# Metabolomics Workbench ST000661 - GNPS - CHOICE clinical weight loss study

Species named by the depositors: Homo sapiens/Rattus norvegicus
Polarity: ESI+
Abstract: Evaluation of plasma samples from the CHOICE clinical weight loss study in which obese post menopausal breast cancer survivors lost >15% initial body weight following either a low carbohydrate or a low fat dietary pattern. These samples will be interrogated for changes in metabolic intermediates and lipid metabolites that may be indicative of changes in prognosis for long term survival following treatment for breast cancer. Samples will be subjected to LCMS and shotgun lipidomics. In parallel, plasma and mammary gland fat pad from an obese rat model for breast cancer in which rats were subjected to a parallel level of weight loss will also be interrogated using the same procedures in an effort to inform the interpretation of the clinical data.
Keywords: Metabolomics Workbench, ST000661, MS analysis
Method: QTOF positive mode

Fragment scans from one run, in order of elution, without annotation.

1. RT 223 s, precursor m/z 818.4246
# m/z	rel_int
818.4280	100.0
758.2858	1.5
758.2256	2.9
746.2930	4.3
673.2823	5.5
624.4321	3.9
618.1848	22.3
616.1953	2.6
219.1660	3.1
184.0730	2.1
59.0627	2.6

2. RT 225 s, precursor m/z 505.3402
# m/z	rel_int
505.3363	100.0
487.0414	5.1
444.9887	19.5
311.2068	8.2
195.0352	31.5
59.0743	8.9
59.0622	10.2

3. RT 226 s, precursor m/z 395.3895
# m/z	rel_int
395.3924	32.5
378.1704	5.8
273.0397	19.7
232.9781	18.2
206.1476	17.1
201.0437	100.0
195.0366	20.8
150.0231	10.9
148.8905	7.3
115.0864	12.8
109.1143	15.5
98.9467	26.6

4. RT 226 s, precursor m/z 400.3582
# m/z	rel_int
400.3531	100.0
311.2901	3.4
298.9521	6.6
296.6894	3.3
198.1209	8.0
195.0317	8.0

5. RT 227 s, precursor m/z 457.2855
# m/z	rel_int
457.2839	74.8
401.2247	100.0
397.2621	4.9
397.0006	14.7
396.9880	9.8
345.1624	34.3
289.1042	29.3

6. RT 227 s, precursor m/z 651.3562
# m/z	rel_int
651.3575	100.0
633.1934	13.8
615.1606	13.7
595.2938	4.5
353.1852	8.6
297.1293	3.2
195.0366	15.4

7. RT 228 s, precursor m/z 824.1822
# m/z	rel_int
815.0712	5.0
806.1072	5.0
632.1806	8.8
630.1661	100.0
630.0279	4.9
630.0002	5.9
629.9688	7.3
619.1490	14.5
617.1723	7.2
616.1782	10.9
612.1691	11.1
586.1809	4.2
586.1579	22.1

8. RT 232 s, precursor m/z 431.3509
# m/z	rel_int
431.3563	9.4
237.0827	100.0
195.0359	72.9
134.9780	5.3
116.9686	24.6

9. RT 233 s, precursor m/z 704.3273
# m/z	rel_int
687.2942	100.0
687.2272	43.3
686.3258	13.3
644.1693	34.4
631.2266	45.8
617.1898	33.7
617.1691	4.2
616.1743	21.0
510.3138	40.2
509.3077	15.3
450.0027	21.6

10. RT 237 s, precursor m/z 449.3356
# m/z	rel_int
449.3406	17.7
407.2367	33.6
372.9822	68.3
330.9449	13.3
273.0156	6.9
272.9690	6.9
262.8313	6.7
255.0027	61.5
244.8203	26.1
195.0361	45.1
152.9011	5.1
116.9778	9.0
116.9701	65.3
59.0648	100.0

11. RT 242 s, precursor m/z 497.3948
# m/z	rel_int
184.0728	16.0
104.1080	18.0
59.0628	100.0

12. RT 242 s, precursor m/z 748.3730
# m/z	rel_int
748.3746	100.0
542.2446	5.7
542.2126	12.8
486.1487	7.4
378.1889	8.3
353.1865	4.6
322.1270	1.6
